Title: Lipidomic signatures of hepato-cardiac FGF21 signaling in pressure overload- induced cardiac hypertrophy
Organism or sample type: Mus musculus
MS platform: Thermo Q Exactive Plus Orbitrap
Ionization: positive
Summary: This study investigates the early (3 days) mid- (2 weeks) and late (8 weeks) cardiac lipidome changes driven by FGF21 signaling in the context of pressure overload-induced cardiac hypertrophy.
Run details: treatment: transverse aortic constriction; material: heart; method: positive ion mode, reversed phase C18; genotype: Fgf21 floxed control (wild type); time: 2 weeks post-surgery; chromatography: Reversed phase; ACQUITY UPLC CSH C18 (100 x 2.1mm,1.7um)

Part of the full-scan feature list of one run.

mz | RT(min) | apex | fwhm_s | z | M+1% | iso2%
920.5381 | 5.46 | 1.4e5 | 8 | - | - | -
937.5268 | 5.46 | 1.2e5 | 8 | 1 | 51 | -
169.1695 | 5.47 | 1.5e6 | 63 | 1 | 13 | -
878.5735 | 5.47 | 1.4e6 | 7 | 1 | 44 | -
1034.7963 | 5.47 | 7.2e5 | 7 | 1 | 63 | 23
861.5460 | 5.47 | 6.3e5 | 7 | 1 | 47 | 19
711.5409 | 5.47 | 3.9e5 | 7 | 1 | 40 | -
883.5301 | 5.47 | 3.0e5 | 6 | 1 | 51 | -
637.5184 | 5.47 | 1.3e5 | 6 | - | - | -
914.5746 | 5.47 | 9.9e4 | 6 | - | - | -
861.5254 | 5.47 | 8.5e4 | 7 | - | - | -
432.2946 | 5.47 | 8.4e4 | 11 | - | - | -
352.2320 | 5.47 | 7.8e4 | 12 | - | - | -
556.4413 | 5.47 | 7.8e4 | 15 | - | - | -
920.6193 | 5.47 | 7.5e4 | 6 | - | - | -
790.5383 | 5.50 | 2.7e5 | 7 | 1 | 59 | -
820.5281 | 5.50 | 2.0e5 | 7 | 1 | 48 | -
366.2477 | 5.50 | 7.5e4 | 14 | - | - | -
388.2110 | 5.52 | 7.7e4 | 13 | - | - | -
334.2213 | 5.52 | 7.6e4 | 14 | - | - | -
378.2477 | 5.52 | 7.4e4 | 12 | - | - | -
721.5853 | 5.53 | 7.3e5 | 9 | 1 | 44 | 13
867.5842 | 5.53 | 6.3e5 | 7 | 1 | 56 | 18
820.5852 | 5.53 | 5.5e5 | 8 | - | - | -
881.6011 | 5.53 | 2.9e5 | 5 | - | - | -
844.5059 | 5.53 | 1.9e5 | 6 | 1 | 50 | -
712.4902 | 5.53 | 1.3e5 | 6 | 1 | 47 | -
810.5263 | 5.53 | 1.3e5 | 19 | 1 | 72 | -
716.5219 | 5.53 | 1.1e5 | 14 | - | - | -
895.6163 | 5.53 | 1.1e5 | 6 | - | - | -
156.1380 | 5.53 | 9.0e4 | 35 | - | - | -
376.2320 | 5.53 | 7.5e4 | 16 | - | - | -
814.5354 | 5.54 | 1.5e6 | 6 | 1 | 44 | -
839.5528 | 5.54 | 1.2e6 | 11 | 1 | 51 | -
623.5027 | 5.54 | 1.0e6 | 12 | 1 | 45 | -
850.6052 | 5.54 | 7.7e5 | 9 | 1 | 53 | 16
909.6311 | 5.54 | 6.7e5 | 7 | 1 | 55 | 19
923.6469 | 5.54 | 4.9e5 | 7 | 1 | 53 | 16
822.5269 | 5.54 | 4.2e5 | 14 | 1 | 53 | -
840.5871 | 5.54 | 3.7e5 | 13 | 1 | 54 | -
848.5775 | 5.54 | 3.0e5 | 10 | 1 | 56 | -
764.5394 | 5.54 | 2.7e5 | 5 | 1 | 43 | -
599.5026 | 5.54 | 2.2e5 | 9 | 1 | 46 | -
778.5543 | 5.54 | 1.6e5 | 4 | 1 | 66 | -
867.5654 | 5.54 | 1.1e5 | 7 | - | - | -
694.4590 | 5.54 | 1.1e5 | 13 | - | - | -
677.4330 | 5.54 | 8.7e4 | 5 | - | - | -
320.2059 | 5.54 | 8.3e4 | 13 | - | - | -
772.5471 | 5.54 | 8.1e4 | 12 | - | - | -
834.5986 | 5.56 | 1.1e6 | 9 | 1 | 51 | 12
816.5534 | 5.56 | 9.5e5 | 9 | 1 | 47 | -
1227.7556 | 5.56 | 1.6e5 | 6 | 1 | 72 | -
1249.7369 | 5.56 | 1.6e5 | 5 | 1 | 67 | -
882.6005 | 5.58 | 7.1e5 | 9 | 1 | 67 | 18
582.4723 | 5.58 | 1.2e5 | 5 | - | - | -
445.3667 | 5.58 | 8.1e4 | 7 | - | - | -
392.2633 | 5.58 | 7.8e4 | 30 | - | - | -
880.5836 | 5.60 | 1.9e6 | 7 | 1 | 52 | -
810.5020 | 5.60 | 1.5e6 | 12 | 1 | 49 | -
906.5993 | 5.60 | 8.3e5 | 7 | 1 | 53 | 17
880.5629 | 5.60 | 2.4e5 | 8 | 1 | 48 | -
385.3455 | 5.60 | 1.3e5 | 6 | - | - | -
906.5759 | 5.60 | 1.2e5 | 7 | - | - | -
502.3151 | 5.60 | 1.2e5 | 21 | - | - | -
845.4375 | 5.60 | 9.6e4 | 4 | - | - | -
776.5595 | 5.62 | 2.7e5 | 12 | 1 | 33 | -
896.6150 | 5.62 | 2.1e5 | 7 | - | - | -
714.5427 | 5.62 | 1.7e5 | 22 | - | - | -
826.4765 | 5.62 | 1.5e5 | 9 | - | - | -
875.6258 | 5.64 | 1.2e6 | 7 | 1 | 56 | -
625.5186 | 5.64 | 8.2e5 | 6 | 1 | 38 | -
889.6417 | 5.64 | 6.6e5 | 7 | - | - | -
766.5382 | 5.64 | 5.8e5 | 7 | 1 | 59 | -
692.5220 | 5.64 | 5.2e5 | 7 | 1 | 44 | -
902.5734 | 5.64 | 4.1e5 | 7 | 1 | 47 | -
758.5128 | 5.64 | 3.0e5 | 5 | 1 | 32 | -
798.5635 | 5.64 | 2.3e5 | 10 | 1 | 54 | -
885.5470 | 5.64 | 1.9e5 | 8 | 1 | 46 | -
875.6079 | 5.64 | 1.9e5 | 20 | 1 | 42 | -
648.4761 | 5.64 | 1.6e5 | 10 | - | - | -
305.3022 | 5.64 | 1.5e5 | 22 | - | - | -
837.5440 | 5.64 | 9.0e4 | 20 | - | - | -
408.3675 | 5.64 | 8.3e4 | 47 | - | - | -
330.3358 | 5.64 | 7.7e4 | 24 | - | - | -
768.5538 | 5.66 | 1.4e6 | 8 | 1 | 50 | 11
195.1221 | 5.66 | 2.1e5 | 7 | - | - | -
199.3666 | 5.66 | 1.7e5 | 5 | - | - | -
914.6365 | 5.66 | 1.5e5 | 8 | - | - | -
404.4087 | 5.66 | 1.3e5 | 5 | - | - | -
318.1903 | 5.66 | 1.2e5 | 51 | - | - | -
846.5736 | 5.66 | 1.2e5 | 8 | - | - | -
355.2831 | 5.66 | 9.3e4 | 26 | - | - | -
796.5836 | 5.66 | 9.3e4 | 8 | - | - | -
282.2783 | 5.66 | 8.8e4 | 20 | - | - | -
227.1272 | 5.66 | 8.7e4 | 38 | - | - | -
903.6561 | 5.66 | 8.6e4 | 11 | - | - | -
864.6207 | 5.68 | 1.2e6 | 15 | 1 | 47 | -
865.5684 | 5.68 | 1.1e6 | 9 | 1 | 50 | -
649.5188 | 5.68 | 9.6e5 | 9 | 1 | 51 | 16
848.5414 | 5.68 | 4.2e5 | 9 | 1 | 62 | -
812.5071 | 5.68 | 2.2e5 | 11 | - | - | -
767.5778 | 5.68 | 1.7e5 | 9 | - | - | -
814.5554 | 5.68 | 1.2e5 | 6 | - | - | -
201.7666 | 5.68 | 1.1e5 | 5 | - | - | -
895.6040 | 5.68 | 1.1e5 | 9 | - | - | -
329.0043 | 5.68 | 1.1e5 | 48 | - | - | -
500.3701 | 5.68 | 9.0e4 | 23 | - | - | -
186.1961 | 5.68 | 7.7e4 | 13 | - | - | -
783.5631 | 5.70 | 1.8e6 | 7 | 1 | 14 | -
171.1488 | 5.70 | 6.2e5 | 16 | - | - | -
746.5118 | 5.70 | 6.0e5 | 8 | - | - | -
844.5232 | 5.70 | 1.8e5 | 10 | 1 | 53 | -
298.1852 | 5.70 | 8.2e4 | 22 | - | - | -
750.5066 | 5.70 | 7.8e4 | 7 | - | - | -
269.2467 | 5.70 | 7.3e4 | 34 | - | - | -
828.5496 | 5.72 | 1.5e6 | 9 | 1 | 45 | -
510.3695 | 5.72 | 4.0e5 | 8 | 3 | 93 | -
935.6463 | 5.72 | 2.1e5 | 11 | 1 | 58 | -
383.0285 | 5.72 | 1.6e5 | 9 | - | - | -
195.1223 | 5.72 | 1.5e5 | 8 | - | - | -
715.5744 | 5.73 | 4.9e5 | 9 | 1 | 37 | -
821.5849 | 5.73 | 3.8e5 | 5 | 1 | 27 | -
765.0516 | 5.73 | 3.3e5 | 8 | 1 | 48 | -
866.6265 | 5.73 | 1.8e5 | 15 | - | - | -
949.6620 | 5.73 | 1.6e5 | 16 | 1 | 51 | -
399.2496 | 5.73 | 1.5e5 | 54 | - | - | -
939.6771 | 5.73 | 7.7e4 | 8 | - | - | -
297.2416 | 5.73 | 7.2e4 | 48 | - | - | -
164.1431 | 5.74 | 4.6e5 | 34 | - | - | -
802.5359 | 5.74 | 4.1e5 | 17 | 1 | 54 | 79
814.6047 | 5.74 | 3.8e5 | 14 | - | - | -
828.5325 | 5.74 | 1.8e5 | 9 | - | - | -
850.2485 | 5.74 | 1.5e5 | 4 | 1 | 66 | -
864.6012 | 5.74 | 1.3e5 | 10 | - | - | -
842.5877 | 5.74 | 1.2e5 | 6 | - | - | -
496.4198 | 5.74 | 7.5e4 | 50 | - | - | -
227.2112 | 5.74 | 7.4e4 | 31 | - | - | -
171.1852 | 5.76 | 1.2e6 | 37 | - | - | -
838.6047 | 5.76 | 4.0e5 | 11 | 1 | 58 | -
688.4904 | 5.76 | 2.6e5 | 8 | 1 | 39 | -
893.5996 | 5.76 | 2.3e5 | 13 | 1 | 58 | -
337.2726 | 5.76 | 1.7e5 | 11 | - | - | -
412.7925 | 5.76 | 9.5e4 | 10 | - | - | -
800.5912 | 5.76 | 8.6e4 | 7 | - | - | -
383.2794 | 5.76 | 7.3e4 | 11 | - | - | -
313.2728 | 5.78 | 1.8e5 | 11 | - | - | -
907.6162 | 5.78 | 1.6e5 | 10 | 1 | 54 | -
786.5269 | 5.78 | 1.2e5 | 19 | - | - | -
772.5276 | 5.78 | 9.6e4 | 12 | - | - | -
168.1015 | 5.78 | 7.5e4 | 49 | - | - | -
792.5755 | 5.79 | 8.3e5 | 8 | 1 | 44 | -
854.5659 | 5.79 | 6.5e5 | 8 | 1 | 57 | -
890.6369 | 5.79 | 5.9e5 | 6 | 1 | 52 | 15
824.5780 | 5.79 | 4.1e5 | 9 | 1 | 54 | 16
734.5778 | 5.79 | 4.0e5 | 6 | 1 | 42 | 25
834.6200 | 5.79 | 2.8e5 | 6 | 1 | 74 | -
815.6084 | 5.79 | 1.9e5 | 19 | - | - | -
572.5240 | 5.79 | 1.5e5 | 6 | - | - | -
741.5503 | 5.79 | 1.3e5 | 6 | - | - | -
811.6015 | 5.79 | 1.2e5 | 17 | - | - | -
664.5269 | 5.79 | 1.2e5 | 9 | 1 | 43 | -
327.0072 | 5.79 | 8.1e4 | 55 | - | - | -
769.4987 | 5.81 | 7.6e5 | 7 | 1 | 39 | -
738.5425 | 5.81 | 3.9e5 | 8 | 1 | 50 | -
848.6358 | 5.81 | 3.9e5 | 7 | 1 | 46 | -
877.6246 | 5.81 | 2.1e5 | 8 | 1 | 34 | -
817.5931 | 5.81 | 1.9e5 | 7 | - | - | -
222.1119 | 5.81 | 1.2e5 | 50 | - | - | -
791.4799 | 5.81 | 7.2e4 | 6 | - | - | -
840.5494 | 5.83 | 4.4e5 | 9 | 1 | 55 | 14
348.2371 | 5.83 | 9.5e4 | 32 | - | - | -
742.4782 | 5.83 | 8.5e4 | 5 | - | - | -
526.2919 | 5.83 | 7.9e4 | 20 | - | - | -
517.9017 | 5.85 | 1.1e6 | 8 | 2 | 67 | -
778.5375 | 5.85 | 9.5e5 | 12 | 1 | 44 | -
846.5983 | 5.85 | 4.6e5 | 7 | 1 | 59 | -
1034.7962 | 5.85 | 4.2e5 | 7 | 1 | 62 | 25
562.5188 | 5.85 | 1.3e5 | 5 | - | - | -
345.6032 | 5.86 | 1.4e5 | 9 | 3 | 57 | -
752.5589 | 5.86 | 1.3e5 | 12 | 1 | 54 | -
222.1483 | 5.86 | 1.1e5 | 41 | - | - | -
774.5652 | 5.86 | 8.5e4 | 7 | - | - | -
613.5184 | 5.88 | 8.5e5 | 7 | 1 | 39 | 9
781.5416 | 5.88 | 5.7e5 | 5 | - | - | -
718.5380 | 5.88 | 5.3e5 | 18 | 1 | 42 | 13
890.5743 | 5.88 | 5.0e5 | 7 | 1 | 63 | -
873.5468 | 5.88 | 2.3e5 | 7 | 1 | 56 | -
866.5894 | 5.88 | 2.0e5 | 7 | - | - | -
823.6034 | 5.88 | 1.7e5 | 8 | - | - | -
195.1223 | 5.88 | 1.6e5 | 6 | - | - | -
388.2531 | 5.88 | 1.4e5 | 53 | - | - | -
525.0450 | 5.89 | 7.0e5 | 10 | 3 | 106 | -
627.5345 | 5.89 | 1.8e5 | 8 | 1 | 52 | -
394.2862 | 5.89 | 1.4e5 | 9 | - | - | -
180.1379 | 5.89 | 1.1e5 | 56 | - | - | -
232.1537 | 5.89 | 7.5e4 | 18 | - | - | -
787.0616 | 5.90 | 5.8e5 | 9 | 2 | 89 | -
826.6064 | 5.90 | 3.8e5 | 16 | - | - | -
836.5554 | 5.90 | 1.4e5 | 11 | 1 | 79 | -
904.5908 | 5.90 | 1.3e5 | 8 | - | - | -
